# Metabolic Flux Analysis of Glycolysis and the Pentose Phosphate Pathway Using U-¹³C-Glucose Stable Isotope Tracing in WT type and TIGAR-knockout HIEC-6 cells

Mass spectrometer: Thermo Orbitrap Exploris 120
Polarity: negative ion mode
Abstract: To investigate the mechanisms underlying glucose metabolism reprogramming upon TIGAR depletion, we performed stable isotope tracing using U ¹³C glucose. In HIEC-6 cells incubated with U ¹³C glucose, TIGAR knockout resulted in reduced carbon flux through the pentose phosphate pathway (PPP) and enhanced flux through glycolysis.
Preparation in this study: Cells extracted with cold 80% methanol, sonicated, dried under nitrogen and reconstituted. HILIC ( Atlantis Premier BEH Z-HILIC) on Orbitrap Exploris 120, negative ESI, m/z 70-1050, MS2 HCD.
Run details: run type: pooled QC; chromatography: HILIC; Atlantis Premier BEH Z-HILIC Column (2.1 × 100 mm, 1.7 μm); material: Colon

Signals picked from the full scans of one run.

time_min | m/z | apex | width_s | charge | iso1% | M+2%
7.93 | 161.0455 | 2.9e4 | 7 | - | - | -
7.93 | 154.9474 | 3.1e5 | 1 | - | - | -
7.94 | 72.9931 | 3.2e4 | 13 | - | - | -
7.94 | 194.9010 | 1.0e5 | 2 | - | - | -
7.94 | 76.9699 | 4.4e4 | 1 | - | - | -
7.94 | 496.9589 | 2.9e4 | 10 | - | - | -
7.95 | 154.9473 | 3.1e5 | 1 | - | - | -
7.95 | 143.9914 | 1.4e5 | 26 | - | - | -
7.95 | 194.9093 | 2.7e5 | 2 | - | - | -
7.95 | 99.9257 | 2.4e5 | 4 | - | - | -
7.95 | 271.1381 | 3.2e4 | 23 | - | - | -
7.95 | 464.8609 | 2.9e4 | 7 | - | - | -
7.96 | 310.8468 | 3.0e4 | 14 | - | - | -
7.96 | 189.8818 | 2.8e4 | 14 | - | - | -
7.96 | 211.9292 | 2.1e5 | 6 | - | - | -
7.96 | 212.0750 | 2.0e5 | 5 | - | - | -
7.97 | 76.9699 | 4.2e4 | 1 | - | - | -
7.98 | 266.1513 | 3.1e4 | 9 | - | - | -
7.98 | 177.9031 | 2.6e5 | 6 | - | - | -
7.99 | 211.9292 | 1.9e5 | 22 | - | - | -
7.99 | 194.9012 | 1.1e5 | 2 | - | - | -
7.99 | 190.8749 | 3.7e4 | 3 | - | - | -
7.99 | 192.9587 | 3.1e4 | 50 | - | - | -
8.00 | 85.0043 | 2.6e5 | 4 | - | - | -
8.00 | 120.0316 | 1.6e5 | 16 | - | - | -
8.00 | 199.8510 | 1.3e5 | 56 | - | - | -
8.00 | 178.9109 | 3.5e4 | 8 | - | - | -
8.00 | 92.0254 | 2.9e4 | 15 | - | - | -
8.01 | 134.8972 | 5.0e4 | 5 | - | - | -
8.02 | 290.8943 | 7.8e4 | 120 | - | - | -
8.02 | 273.8907 | 2.9e4 | 17 | - | - | -
8.03 | 154.9474 | 3.2e5 | 4 | - | - | -
8.04 | 430.9259 | 4.3e4 | 9 | - | - | -
8.04 | 93.0094 | 2.9e4 | 7 | - | - | -
8.04 | 363.8368 | 2.9e4 | 5 | - | - | -
8.04 | 194.9091 | 2.9e5 | 1 | 1 | 12 | -
8.05 | 464.8608 | 2.8e4 | 8 | - | - | -
8.06 | 209.1547 | 2.0e5 | 21 | - | - | -
8.06 | 75.0088 | 3.3e4 | 17 | - | - | -
8.06 | 100.9259 | 4.1e4 | 14 | - | - | -
8.06 | 195.9103 | 3.9e4 | 2 | - | - | -
8.06 | 457.2263 | 2.8e4 | 10 | - | - | -
8.07 | 219.9775 | 2.8e4 | 8 | - | - | -
8.07 | 135.8948 | 1.9e5 | 5 | - | - | -
8.07 | 159.9425 | 3.1e4 | 8 | - | - | -
8.08 | 99.9257 | 2.4e5 | 1 | - | - | -
8.08 | 166.9838 | 1.1e5 | 41 | - | - | -
8.10 | 154.9474 | 3.0e5 | 4 | - | - | -
8.10 | 271.9404 | 2.8e5 | 187 | - | - | -
8.10 | 101.0608 | 2.0e5 | 1 | - | - | -
8.10 | 375.9354 | 2.9e4 | 14 | - | - | -
8.10 | 375.9255 | 2.9e4 | 32 | - | - | -
8.10 | 271.2279 | 2.8e4 | 5 | - | - | -
8.11 | 195.9103 | 4.1e4 | 2 | - | - | -
8.11 | 100.9336 | 5.6e4 | 38 | - | - | -
8.11 | 76.9699 | 4.3e4 | 2 | - | - | -
8.11 | 134.8973 | 3.2e4 | 4 | - | - | -
8.11 | 177.9031 | 2.1e5 | 40 | - | - | -
8.12 | 288.8988 | 1.9e5 | 150 | - | - | -
8.13 | 194.9152 | 3.4e4 | 9 | - | - | -
8.13 | 266.0895 | 2.9e4 | 32 | - | - | -
8.13 | 210.9314 | 1.1e5 | 86 | - | - | -
8.14 | 138.8901 | 2.9e4 | 5 | - | - | -
8.15 | 136.8930 | 3.9e4 | 2 | - | - | -
8.15 | 318.8675 | 3.4e4 | 28 | - | - | -
8.15 | 154.9474 | 3.1e5 | 3 | - | - | -
8.15 | 114.9493 | 1.1e5 | 37 | - | - | -
8.16 | 76.9700 | 4.2e4 | 2 | - | - | -
8.16 | 314.8725 | 3.1e4 | 14 | - | - | -
8.16 | 312.9352 | 9.2e4 | 57 | - | - | -
8.17 | 172.9579 | 2.4e5 | 24 | - | - | -
8.17 | 134.8973 | 4.0e4 | 8 | - | - | -
8.17 | 164.8955 | 2.8e4 | 10 | - | - | -
8.18 | 99.9257 | 2.4e5 | 5 | - | - | -
8.18 | 230.9294 | 2.7e4 | 13 | - | - | -
8.19 | 101.0608 | 1.9e5 | 6 | - | - | -
8.19 | 195.9103 | 3.1e4 | 3 | - | - | -
8.21 | 214.8593 | 2.0e5 | 12 | - | - | -
8.21 | 309.1703 | 3.0e4 | 8 | - | - | -
8.21 | 76.9699 | 4.2e4 | 1 | - | - | -
8.21 | 141.9238 | 1.0e5 | 36 | - | - | -
8.21 | 413.8474 | 2.8e4 | 9 | - | - | -
8.22 | 194.9006 | 1.3e5 | 8 | - | - | -
8.22 | 465.8588 | 2.8e4 | 8 | - | - | -
8.22 | 534.9290 | 2.7e4 | 6 | - | - | -
8.22 | 219.9559 | 3.4e4 | 32 | - | - | -
8.23 | 328.9842 | 5.6e4 | 7 | - | - | -
8.24 | 194.9004 | 9.7e4 | 6 | - | - | -
8.24 | 212.0750 | 2.3e5 | 20 | - | - | -
8.24 | 99.9257 | 2.3e5 | 4 | - | - | -
8.25 | 161.0455 | 2.7e4 | 14 | - | - | -
8.25 | 296.8293 | 7.1e4 | 18 | - | - | -
8.25 | 135.8948 | 2.1e5 | 16 | - | - | -
8.26 | 118.9269 | 3.2e5 | 6 | - | - | -
8.27 | 172.9579 | 2.2e5 | 5 | - | - | -
8.27 | 76.9699 | 5.0e4 | 2 | - | - | -
8.27 | 315.9301 | 3.1e4 | 5 | - | - | -
8.27 | 101.0608 | 2.5e5 | 8 | - | - | -
8.27 | 99.9257 | 2.1e5 | 2 | - | - | -
8.27 | 271.1382 | 3.1e4 | 2 | - | - | -
